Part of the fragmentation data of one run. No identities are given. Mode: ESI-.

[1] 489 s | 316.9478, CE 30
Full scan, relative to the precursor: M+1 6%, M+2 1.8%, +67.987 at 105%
{"data": {"112.985": 1000}}

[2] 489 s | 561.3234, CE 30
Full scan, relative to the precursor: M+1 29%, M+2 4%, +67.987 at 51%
{"data": {"311.296": 48, "493.336": 1000}}

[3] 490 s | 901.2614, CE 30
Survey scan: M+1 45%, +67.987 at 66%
{"data": {"148.808": 132, "148.814": 132, "148.819": 206, "148.825": 218, "148.831": 620, "148.838": 206, "148.844": 227, "148.849": 193, "148.855": 191, "148.861": 130, "180.048": 128, "289.747": 130, "493.335": 1000, "561.326": 736}}

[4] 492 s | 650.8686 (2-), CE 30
{"data": {"148.812": 129, "148.820": 166, "148.828": 318, "148.837": 288, "148.845": 221, "148.853": 186, "173.491": 114, "174.956": 495, "242.944": 1000, "310.931": 490, "378.918": 142, "506.190": 93, "1175.982": 93, "1176.813": 92}}

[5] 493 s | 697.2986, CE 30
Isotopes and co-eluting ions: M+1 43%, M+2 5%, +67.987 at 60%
{"data": {"493.294": 41, "493.336": 1000, "561.324": 61}}

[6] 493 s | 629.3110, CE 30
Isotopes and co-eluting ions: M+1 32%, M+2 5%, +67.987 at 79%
{"data": {"493.336": 1000, "561.323": 58}}

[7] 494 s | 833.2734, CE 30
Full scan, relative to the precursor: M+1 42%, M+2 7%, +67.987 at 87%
{"data": {"214.930": 67, "220.976": 71, "266.068": 74, "408.094": 84, "493.336": 1000, "561.324": 282}}

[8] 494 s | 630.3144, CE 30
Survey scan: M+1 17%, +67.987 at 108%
{"data": {"101.099": 51, "185.880": 57, "212.810": 51, "247.306": 47, "384.878": 53, "407.297": 56, "420.341": 51, "455.165": 52, "456.888": 60, "493.336": 95, "494.339": 1000}}

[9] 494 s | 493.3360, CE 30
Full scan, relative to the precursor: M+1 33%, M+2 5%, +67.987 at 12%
{"data": {"96.960": 113, "493.336": 1000}}

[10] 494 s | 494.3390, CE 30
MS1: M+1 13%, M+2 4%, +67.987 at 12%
{"data": {"96.960": 123, "218.139": 5, "494.339": 1000}}

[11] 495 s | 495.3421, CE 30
{"data": {"96.960": 64, "98.955": 57, "116.849": 12, "190.842": 15, "235.799": 13, "333.371": 13, "470.676": 14, "495.344": 1000}}

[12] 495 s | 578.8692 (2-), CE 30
{"data": {"102.957": 532, "112.986": 213, "170.944": 205, "173.485": 113, "180.973": 85, "238.932": 1000, "248.962": 105, "306.919": 336, "408.527": 43, "493.338": 112}}

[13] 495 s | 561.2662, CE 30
{"data": {"96.960": 52, "311.296": 202, "481.310": 49, "493.336": 1000, "561.266": 142}}

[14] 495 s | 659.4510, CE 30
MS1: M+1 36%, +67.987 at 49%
{"data": {"112.985": 172, "226.923": 101, "233.116": 883, "279.232": 560, "281.247": 115, "289.256": 102, "311.223": 1000, "333.205": 203, "350.142": 101, "388.377": 107, "422.887": 109, "432.280": 99, "481.283": 111, "591.460": 230}}

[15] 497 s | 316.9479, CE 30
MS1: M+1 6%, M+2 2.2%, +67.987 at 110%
{"data": {"112.985": 1000}}

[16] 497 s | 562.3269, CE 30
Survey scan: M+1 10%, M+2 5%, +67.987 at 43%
{"data": {"96.960": 50, "236.051": 47, "312.299": 146, "316.388": 41, "494.339": 1000, "507.323": 41}}

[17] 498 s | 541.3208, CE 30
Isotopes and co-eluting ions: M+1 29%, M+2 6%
{"data": {"79.957": 26, "170.863": 19, "325.311": 457, "325.334": 25, "345.911": 19, "452.138": 25, "541.321": 1000}}

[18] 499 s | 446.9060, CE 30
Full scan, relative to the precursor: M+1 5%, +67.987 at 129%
{"data": {"146.961": 58, "174.956": 1000, "242.944": 88}}

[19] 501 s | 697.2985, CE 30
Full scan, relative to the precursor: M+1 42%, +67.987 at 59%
{"data": {"80.082": 41, "186.994": 48, "226.134": 47, "308.045": 42, "340.000": 45, "405.443": 42, "493.336": 1000, "561.325": 107, "612.409": 45, "649.238": 56}}

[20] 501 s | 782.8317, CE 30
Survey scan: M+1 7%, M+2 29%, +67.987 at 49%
{"data": {"102.956": 316, "112.986": 265, "121.131": 183, "180.972": 217, "238.932": 1000, "248.960": 271, "306.919": 592, "406.335": 189, "406.395": 180, "451.204": 172, "479.278": 177, "529.343": 173, "577.887": 181, "613.422": 185}}

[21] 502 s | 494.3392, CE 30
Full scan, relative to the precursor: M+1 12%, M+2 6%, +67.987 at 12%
{"data": {"96.960": 114, "146.974": 7, "303.776": 9, "363.114": 7, "368.727": 7, "381.945": 7, "391.118": 7, "494.339": 1000}}

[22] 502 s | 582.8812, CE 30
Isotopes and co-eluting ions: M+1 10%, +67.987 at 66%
{"data": {"100.949": 45, "103.854": 42, "109.097": 55, "124.905": 48, "174.956": 1000, "202.174": 47, "242.944": 669, "286.053": 46, "432.357": 61, "505.177": 61, "576.214": 64}}

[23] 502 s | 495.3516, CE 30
{"data": {"96.960": 55, "98.956": 40, "164.927": 24, "257.768": 18, "344.655": 19, "436.398": 20, "495.348": 1000}}

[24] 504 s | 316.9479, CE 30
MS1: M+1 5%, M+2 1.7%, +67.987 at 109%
{"data": {"112.985": 1000}}

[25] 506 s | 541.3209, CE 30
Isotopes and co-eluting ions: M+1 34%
{"data": {"134.152": 44, "314.210": 46, "325.311": 442, "538.373": 55, "541.320": 1000}}

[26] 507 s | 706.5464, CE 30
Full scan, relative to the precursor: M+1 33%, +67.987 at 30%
{"data": {"75.917": 109, "104.103": 109, "107.902": 116, "127.051": 358, "145.062": 272, "262.135": 111, "281.249": 154, "320.676": 108, "322.125": 129, "405.973": 155, "423.287": 188, "424.290": 320, "458.188": 114, "706.545": 1000}}

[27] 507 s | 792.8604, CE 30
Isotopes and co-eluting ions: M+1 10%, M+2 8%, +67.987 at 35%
{"data": {"112.985": 807, "155.893": 333, "180.972": 594, "248.960": 1000, "309.105": 348, "339.919": 287, "430.285": 311, "440.677": 381, "445.951": 305, "480.104": 343, "484.652": 305, "640.149": 326, "656.751": 327}}

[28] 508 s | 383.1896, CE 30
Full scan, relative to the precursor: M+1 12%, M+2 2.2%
{"data": {"84.939": 218, "99.926": 109, "100.934": 267, "116.928": 1000, "321.189": 131, "339.200": 293, "365.179": 46, "383.190": 875}}

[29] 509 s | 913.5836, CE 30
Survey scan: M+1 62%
{"data": {"173.989": 8, "218.969": 8, "257.155": 134, "277.181": 30, "406.751": 8, "437.255": 11, "593.002": 8, "605.385": 141, "635.396": 21, "655.423": 13, "695.419": 12, "697.860": 11, "886.683": 9, "913.584": 1000}}

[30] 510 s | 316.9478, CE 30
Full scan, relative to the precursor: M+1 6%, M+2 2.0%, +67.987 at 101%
{"data": {"112.985": 1000}}

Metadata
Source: Helicoverpa armigera
Instrument: Thermo Fusion Tribrid Orbitrap
Study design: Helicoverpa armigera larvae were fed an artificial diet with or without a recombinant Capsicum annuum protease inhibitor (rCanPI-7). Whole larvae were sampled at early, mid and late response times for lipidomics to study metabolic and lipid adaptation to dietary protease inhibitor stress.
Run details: medium: artificial diet; method: negative mode; material: whole larvae; time: mid response (12-24 h); treatment: artificial diet (control)
Project: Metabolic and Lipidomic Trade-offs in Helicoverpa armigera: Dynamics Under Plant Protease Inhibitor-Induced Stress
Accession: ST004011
